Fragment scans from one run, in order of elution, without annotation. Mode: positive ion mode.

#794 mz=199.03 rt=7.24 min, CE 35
66.92; 148
68.87; 433
69.91; 85
70.88; 125
71.88; 202
78.95; 170
80.88; 433
82.94; 1000
83.89; 104
85.06; 94
85.98; 181
92.91; 454
94.91; 366
95.93; 99
96.94; 715
97.90; 141
100.01; 228
106.97; 476
109.03; 194
111.00; 441
113.98; 196
121.00; 550
123.05; 114
124.20; 103
124.97; 110
128.02; 261
129.05; 81
134.99; 143
138.09; 91
139.00; 114
142.05; 78
157.89; 625
163.04; 165
171.04; 138
180.24; 211
181.07; 605

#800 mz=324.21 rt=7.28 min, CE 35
268.14; 1000

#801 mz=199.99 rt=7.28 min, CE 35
158.84; 1000

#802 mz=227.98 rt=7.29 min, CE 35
186.86; 1000
209.27; 41

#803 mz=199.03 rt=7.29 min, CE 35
66.91; 336
69.00; 469
70.91; 150
71.92; 176
78.88; 219
80.91; 705
81.93; 138
82.82; 833
83.88; 210
86.01; 210
92.98; 408
94.91; 533
95.95; 168
96.89; 915
97.89; 149
98.96; 130
99.95; 493
106.98; 532
108.96; 124
110.25; 109
110.96; 633
113.90; 423
121.03; 441
122.00; 148
123.02; 98
125.01; 279
128.06; 180
135.00; 225
139.05; 207
153.09; 243
156.17; 129
157.95; 867
163.03; 374
171.08; 303
180.09; 187
181.09; 1000

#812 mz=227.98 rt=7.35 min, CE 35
186.94; 1000

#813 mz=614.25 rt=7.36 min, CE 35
359.90; 246
438.39; 77
456.31; 469
468.73; 183
498.08; 94
516.46; 407
543.85; 75
553.21; 293
555.50; 132
567.76; 626
586.76; 469
596.70; 132
605.10; 1000

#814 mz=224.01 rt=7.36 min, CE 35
165.93; 51
178.06; 109
181.83; 67
182.93; 1000
196.13; 65
200.82; 88
206.03; 158
206.98; 184
207.98; 235
209.96; 40

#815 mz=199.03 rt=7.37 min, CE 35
66.90; 198
68.93; 477
70.84; 153
71.92; 177
78.93; 267
80.85; 461
82.87; 1000
83.91; 120
85.92; 153
92.90; 474
94.96; 626
96.04; 159
96.89; 789
97.92; 88
99.95; 480
106.88; 553
108.93; 172
109.93; 109
110.98; 482
112.03; 92
113.92; 280
114.99; 90
121.01; 538
124.97; 250
128.03; 222
134.99; 300
139.04; 156
142.06; 164
153.00; 165
156.11; 133
157.26; 98
157.96; 610
163.02; 245
171.01; 84
180.25; 219
181.09; 740

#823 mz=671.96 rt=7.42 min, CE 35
397.55; 156
557.93; 524
592.63; 422
598.58; 610
636.89; 352
648.73; 320
653.18; 279
654.18; 1000

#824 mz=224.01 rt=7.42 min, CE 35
177.89; 90
179.94; 61
182.88; 1000
196.11; 127
200.77; 123
206.06; 271
207.08; 244
207.99; 288
209.89; 43

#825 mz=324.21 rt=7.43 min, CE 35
268.16; 420
269.20; 1000
306.97; 58

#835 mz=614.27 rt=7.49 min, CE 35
256.96; 223
307.39; 1000
359.07; 92
371.24; 161
455.50; 108
475.42; 360
568.18; 292
572.17; 502
573.08; 489
575.24; 242
591.68; 640
595.61; 69
596.69; 323
598.22; 381
599.00; 61
599.65; 92
605.35; 658

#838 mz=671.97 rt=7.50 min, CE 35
529.86; 146
623.84; 181
625.22; 103
626.11; 297
628.62; 86
629.51; 281
634.37; 172
653.35; 239
656.52; 1000
671.96; 139

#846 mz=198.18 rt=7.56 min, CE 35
66.90; 200
68.94; 439
70.81; 100
71.92; 177
78.92; 171
80.86; 382
81.96; 54
82.96; 987
84.91; 100
85.97; 202
90.86; 55
92.91; 418
94.94; 470
95.93; 84
96.96; 1000
99.96; 377
106.93; 481
108.94; 95
110.78; 356
113.93; 262
121.03; 465
124.08; 101
124.91; 236
128.04; 244
135.08; 101
138.03; 108
138.94; 82
140.01; 45
142.05; 92
152.24; 42
156.22; 166
156.91; 170
163.17; 137
169.92; 69
180.11; 314
181.15; 62

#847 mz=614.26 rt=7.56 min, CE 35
255.16; 211
265.15; 237
307.44; 82
323.03; 1000
349.26; 57
416.17; 373
455.91; 114
474.23; 105
534.01; 162
541.82; 162
568.14; 275
569.34; 157
570.47; 294
576.11; 211
578.97; 138
583.59; 97
584.60; 357
596.45; 97
605.77; 653
613.88; 97

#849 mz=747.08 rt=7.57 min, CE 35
544.49; 298
593.54; 698
666.47; 143
691.60; 81
719.16; 1000
738.73; 668

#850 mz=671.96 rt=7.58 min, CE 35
546.69; 528
556.72; 149
596.02; 156
627.85; 428
630.79; 223
632.34; 496
653.28; 1000
654.03; 75
655.37; 298

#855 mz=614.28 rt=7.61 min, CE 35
310.32; 157
323.16; 193
347.05; 96
456.16; 255
535.81; 185
560.18; 358
569.27; 297
573.05; 78
573.92; 157
577.93; 950
586.57; 360
596.63; 1000
597.25; 214
604.28; 183

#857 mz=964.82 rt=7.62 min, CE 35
943.56; 1000
947.50; 311
956.34; 343

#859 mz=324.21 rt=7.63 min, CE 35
213.09; 42
268.12; 615
269.16; 1000
307.12; 65

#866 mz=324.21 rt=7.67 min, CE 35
268.17; 1000

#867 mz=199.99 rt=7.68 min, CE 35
158.85; 1000

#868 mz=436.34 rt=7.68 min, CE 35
148.96; 47
390.95; 1000

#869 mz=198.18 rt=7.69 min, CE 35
66.89; 144
68.84; 401
70.94; 100
71.90; 170
78.85; 218
80.92; 402
82.87; 874
85.03; 98
85.98; 99
91.00; 54
92.91; 414
94.92; 415
95.94; 86
96.93; 1000
99.95; 350
106.97; 662
108.99; 108
110.03; 105
111.00; 295
114.01; 245
120.90; 512
122.97; 63
123.97; 101
124.98; 123
128.06; 392
134.99; 83
138.00; 48
139.00; 125
142.07; 72
151.97; 61
154.03; 70
156.07; 88
156.92; 166
163.11; 118
180.03; 329
180.92; 78

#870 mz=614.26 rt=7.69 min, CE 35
254.68; 130
283.33; 165
307.51; 1000
346.01; 202
370.95; 216
436.93; 188
462.56; 147
477.48; 202
509.63; 187
512.65; 158
535.74; 115
572.58; 388
578.83; 288
588.71; 393
596.16; 187
597.48; 310

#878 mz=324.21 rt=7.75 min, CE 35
268.16; 1000

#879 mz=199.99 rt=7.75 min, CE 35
158.89; 1000
182.01; 42

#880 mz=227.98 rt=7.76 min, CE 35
186.84; 1000
209.99; 59

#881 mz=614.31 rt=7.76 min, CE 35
239.24; 349
306.35; 230
309.21; 404
371.32; 291
372.76; 279
380.93; 1000
395.21; 153
428.91; 603
449.33; 222
499.89; 116
560.45; 77
568.06; 328
572.81; 497
578.72; 473
586.51; 123
590.67; 528
596.04; 875
596.69; 68
604.83; 623

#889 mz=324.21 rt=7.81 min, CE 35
268.14; 1000

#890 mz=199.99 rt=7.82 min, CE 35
158.83; 1000

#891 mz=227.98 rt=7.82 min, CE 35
186.86; 1000
210.06; 47

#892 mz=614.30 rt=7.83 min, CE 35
307.34; 124
333.64; 638
405.02; 233
442.26; 147
455.93; 171
538.16; 562
548.52; 135
568.05; 376
570.91; 189
573.01; 594
590.70; 160
596.16; 1000
604.22; 848
613.92; 455
614.69; 692

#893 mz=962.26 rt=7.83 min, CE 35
899.43; 434
916.55; 1000
921.49; 436

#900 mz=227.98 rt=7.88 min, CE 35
186.85; 1000

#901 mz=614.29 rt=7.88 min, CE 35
279.11; 580
307.27; 161
380.48; 782
434.35; 163
455.57; 142
458.44; 173
483.22; 142
523.98; 105
544.29; 104
551.05; 443
555.08; 536
569.00; 636
572.99; 532
586.86; 1000
593.54; 416
595.69; 368
596.72; 312

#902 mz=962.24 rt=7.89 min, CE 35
917.69; 885
955.90; 1000

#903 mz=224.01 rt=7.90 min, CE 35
177.99; 73
182.90; 1000
196.00; 72
205.97; 181
207.11; 235
208.06; 333

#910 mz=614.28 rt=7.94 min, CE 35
307.28; 462
357.02; 152
568.20; 605
571.09; 169
572.99; 259
597.48; 314
605.78; 1000

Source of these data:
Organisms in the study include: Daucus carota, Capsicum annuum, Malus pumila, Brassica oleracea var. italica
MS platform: LTQ-FT (Thermo Fisher Scientific)
Sample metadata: isolate: KDRI2022_SE62_KP010; tissue: peeled fruit; organism: Citrus unshiu
Title: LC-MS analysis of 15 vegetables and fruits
